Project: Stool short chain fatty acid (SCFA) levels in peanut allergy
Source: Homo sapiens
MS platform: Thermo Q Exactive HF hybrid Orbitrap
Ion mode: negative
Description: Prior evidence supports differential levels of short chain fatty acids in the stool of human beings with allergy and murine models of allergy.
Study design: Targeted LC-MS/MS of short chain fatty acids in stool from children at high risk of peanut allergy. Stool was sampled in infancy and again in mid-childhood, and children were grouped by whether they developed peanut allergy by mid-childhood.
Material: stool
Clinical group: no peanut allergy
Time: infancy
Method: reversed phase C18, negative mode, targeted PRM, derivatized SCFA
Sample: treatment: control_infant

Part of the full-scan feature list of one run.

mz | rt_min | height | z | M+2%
376.904 | 4.92 | 6.3e3 | - | -
308.907 | 4.92 | 6.1e3 | - | -
354.858 | 4.92 | 5.2e3 | - | -
177.952 | 4.92 | 5.1e3 | - | -
290.971 | 4.93 | 5.5e3 | - | -
324.943 | 4.93 | 5.3e3 | - | -
199.899 | 4.94 | 1.2e4 | - | -
290.874 | 4.94 | 7.9e3 | - | -
240.925 | 4.94 | 5.9e3 | - | -
256.937 | 4.94 | 5.2e3 | - | -
276.980 | 4.94 | 5.0e3 | - | -
318.953 | 4.95 | 5.7e3 | - | -
226.111 | 4.95 | 5.4e3 | - | -
237.956 | 4.95 | 5.4e3 | - | -
208.953 | 4.95 | 5.0e3 | - | -
294.915 | 4.95 | 8.7e3 | - | -
166.014 | 4.95 | 7.7e3 | - | -
271.902 | 4.95 | 6.1e3 | - | -
327.860 | 4.95 | 5.7e3 | - | -
366.870 | 4.95 | 5.6e3 | - | -
282.880 | 4.95 | 5.2e3 | - | -
185.043 | 4.95 | 5.1e3 | - | -
155.873 | 4.95 | 8.1e3 | - | -
203.056 | 4.95 | 7.7e3 | - | -
244.888 | 4.95 | 6.4e3 | - | -
475.860 | 4.95 | 5.9e3 | - | -
310.858 | 4.95 | 5.4e3 | - | -
186.888 | 4.95 | 5.4e3 | - | -
234.762 | 4.95 | 5.2e3 | - | -
179.034 | 4.95 | 5.0e3 | - | -
308.100 | 4.96 | 9.9e3 | - | -
227.967 | 4.96 | 6.6e3 | - | -
384.863 | 4.96 | 7.4e3 | - | -
463.897 | 4.96 | 6.8e3 | - | -
385.868 | 4.96 | 5.7e3 | - | -
207.976 | 4.96 | 5.4e3 | - | -
199.899 | 4.97 | 1.6e4 | - | -
174.916 | 4.97 | 1.3e4 | - | -
180.812 | 4.97 | 9.5e3 | - | -
166.014 | 4.97 | 8.4e3 | - | -
243.011 | 4.97 | 8.0e3 | - | -
180.931 | 4.97 | 6.9e3 | - | -
301.878 | 4.97 | 6.2e3 | - | -
267.909 | 4.97 | 6.2e3 | - | -
453.856 | 4.97 | 5.6e3 | - | -
226.900 | 4.97 | 5.9e3 | - | -
434.874 | 4.97 | 5.6e3 | - | -
456.880 | 4.97 | 5.2e3 | - | -
445.832 | 4.98 | 5.9e3 | - | -
213.887 | 4.98 | 5.7e3 | - | -
294.885 | 4.98 | 1.3e4 | - | -
264.929 | 4.98 | 6.9e3 | - | -
324.943 | 4.98 | 6.7e3 | - | -
441.893 | 4.98 | 6.7e3 | - | -
326.855 | 4.98 | 6.3e3 | - | -
192.890 | 4.98 | 6.2e3 | - | -
298.888 | 4.98 | 5.1e3 | - | -
184.950 | 4.98 | 5.0e3 | - | -
174.933 | 4.99 | 6.2e3 | - | -
169.086 | 4.99 | 5.9e3 | - | -
365.889 | 4.99 | 1.1e4 | - | -
270.056 | 4.99 | 8.3e3 | - | -
365.903 | 4.99 | 6.7e3 | - | -
240.925 | 4.99 | 5.7e3 | - | -
163.039 | 4.99 | 5.3e3 | - | -
224.883 | 5.00 | 6.1e3 | - | -
166.014 | 5.00 | 6.3e3 | - | -
261.920 | 5.00 | 6.3e3 | - | -
259.920 | 5.00 | 5.5e3 | - | -
178.815 | 5.01 | 3.4e4 | - | -
232.764 | 5.01 | 7.1e3 | - | -
447.910 | 5.01 | 6.8e3 | - | -
292.871 | 5.01 | 5.6e3 | - | -
309.121 | 5.01 | 5.2e3 | - | -
356.924 | 5.01 | 5.6e3 | - | -
352.920 | 5.02 | 5.9e3 | - | -
272.945 | 5.02 | 5.7e3 | - | -
270.949 | 5.02 | 5.6e3 | - | -
320.865 | 5.02 | 5.4e3 | - | -
198.885 | 5.02 | 5.1e3 | - | -
182.921 | 5.02 | 2.2e4 | - | -
166.013 | 5.03 | 7.6e3 | - | -
250.884 | 5.03 | 7.4e3 | - | -
183.913 | 5.03 | 6.4e3 | - | -
290.874 | 5.03 | 5.1e3 | - | -
199.899 | 5.03 | 1.5e4 | - | -
400.910 | 5.03 | 7.4e3 | - | -
394.174 | 5.03 | 6.2e3 | - | -
277.907 | 5.03 | 5.4e3 | - | -
339.912 | 5.03 | 8.0e3 | - | -
333.897 | 5.04 | 6.6e3 | - | -
237.956 | 5.04 | 5.5e3 | - | -
360.106 | 5.04 | 5.4e3 | - | -
287.913 | 5.04 | 7.1e3 | - | -
390.893 | 5.04 | 5.9e3 | - | -
216.937 | 5.04 | 5.3e3 | - | -
274.961 | 5.04 | 5.3e3 | - | -
222.919 | 5.04 | 5.0e3 | - | -
182.921 | 5.05 | 1.9e4 | - | -
296.891 | 5.05 | 6.8e3 | - | -
354.896 | 5.05 | 6.6e3 | - | -
308.907 | 5.05 | 6.4e3 | - | -
216.889 | 5.05 | 5.6e3 | - | -
151.039 | 5.05 | 5.6e3 | - | -
204.937 | 5.05 | 5.5e3 | - | -
264.929 | 5.05 | 5.2e3 | - | -
174.996 | 5.05 | 2.7e4 | - | -
181.016 | 5.05 | 1.3e4 | - | -
230.766 | 5.05 | 6.4e3 | - | -
249.031 | 5.05 | 5.8e3 | - | -
434.874 | 5.05 | 5.6e3 | - | -
163.897 | 5.05 | 5.4e3 | - | -
317.893 | 5.05 | 5.2e3 | - | -
165.930 | 5.05 | 5.2e3 | - | -
231.871 | 5.05 | 5.2e3 | - | -
160.915 | 5.05 | 5.1e3 | - | -
190.975 | 5.05 | 5.1e3 | - | -
314.924 | 5.06 | 1.2e4 | - | -
189.053 | 5.06 | 7.7e3 | - | -
254.942 | 5.06 | 6.7e3 | - | -
363.889 | 5.06 | 5.9e3 | - | -
357.085 | 5.06 | 5.2e3 | - | -
175.116 | 5.06 | 5.4e3 | - | -
153.981 | 5.06 | 5.4e3 | - | -
199.899 | 5.07 | 1.7e4 | - | -
180.928 | 5.07 | 1.2e4 | - | -
207.877 | 5.07 | 8.2e3 | - | -
395.962 | 5.07 | 6.7e3 | - | -
320.891 | 5.07 | 6.3e3 | - | -
256.937 | 5.07 | 5.2e3 | - | -
334.116 | 5.08 | 8.5e3 | - | -
166.014 | 5.08 | 7.9e3 | - | -
338.111 | 5.08 | 6.5e3 | - | -
240.903 | 5.08 | 5.2e3 | - | -
174.997 | 5.08 | 2.4e4 | - | -
235.991 | 5.08 | 1.5e4 | - | -
172.097 | 5.08 | 8.2e3 | - | -
390.892 | 5.08 | 5.9e3 | - | -
292.871 | 5.08 | 6.1e3 | - | -
174.913 | 5.09 | 2.3e4 | - | -
207.051 | 5.09 | 6.6e3 | - | -
183.913 | 5.10 | 8.8e3 | - | -
242.876 | 5.10 | 7.0e3 | - | -
249.905 | 5.10 | 6.8e3 | - | -
174.933 | 5.10 | 6.0e3 | - | -
232.764 | 5.10 | 5.5e3 | - | -
336.891 | 5.10 | 5.4e3 | - | -
181.016 | 5.10 | 1.2e4 | - | -
185.916 | 5.10 | 5.2e3 | - | -
207.976 | 5.11 | 5.7e3 | - | -
226.901 | 5.11 | 5.6e3 | - | -
290.874 | 5.11 | 5.2e3 | - | -
179.034 | 5.11 | 5.0e3 | - | -
174.998 | 5.11 | 1.9e4 | - | -
332.101 | 5.11 | 1.3e4 | - | -
235.992 | 5.11 | 1.2e4 | - | -
283.954 | 5.11 | 5.7e3 | - | -
154.946 | 5.11 | 5.6e3 | - | -
267.909 | 5.11 | 5.5e3 | - | -
316.897 | 5.11 | 5.0e3 | - | -
250.884 | 5.12 | 5.7e3 | - | -
199.899 | 5.12 | 1.5e4 | - | -
181.017 | 5.12 | 9.5e3 | - | -
264.929 | 5.12 | 5.8e3 | - | -
220.913 | 5.12 | 5.8e3 | - | -
414.890 | 5.12 | 5.8e3 | - | -
172.867 | 5.12 | 5.7e3 | - | -
205.108 | 5.12 | 5.4e3 | - | -
182.921 | 5.13 | 1.9e4 | - | -
171.940 | 5.13 | 6.2e3 | - | -
192.932 | 5.13 | 5.4e3 | - | -
463.897 | 5.13 | 6.0e3 | - | -
270.949 | 5.13 | 6.0e3 | - | -
460.858 | 5.13 | 5.2e3 | - | -
248.891 | 5.13 | 5.1e3 | - | -
230.887 | 5.14 | 9.2e3 | - | -
380.923 | 5.14 | 5.1e3 | - | -
383.852 | 5.14 | 5.9e3 | - | -
422.945 | 5.14 | 5.7e3 | - | -
300.919 | 5.14 | 5.6e3 | - | -
208.072 | 5.14 | 5.6e3 | - | -
423.843 | 5.14 | 5.6e3 | - | -
175.116 | 5.15 | 1.7e4 | - | -
214.948 | 5.15 | 5.1e3 | - | -
177.952 | 5.15 | 5.2e3 | - | -
363.965 | 5.16 | 7.0e3 | - | -
295.906 | 5.16 | 6.8e3 | - | -
182.921 | 5.17 | 1.8e4 | - | -
199.899 | 5.17 | 1.5e4 | - | -
276.922 | 5.17 | 5.7e3 | - | -
447.910 | 5.17 | 5.2e3 | - | -
284.955 | 5.17 | 5.1e3 | - | -
350.147 | 5.17 | 2.8e4 | - | -
367.138 | 5.17 | 1.6e4 | - | -
304.142 | 5.17 | 1.6e4 | - | -
461.025 | 5.18 | 3.6e4 | 1 | -
457.013 | 5.18 | 8.7e3 | - | -
271.902 | 5.18 | 6.2e3 | - | -
340.119 | 5.18 | 5.5e3 | - | -
303.950 | 5.18 | 5.2e3 | - | -
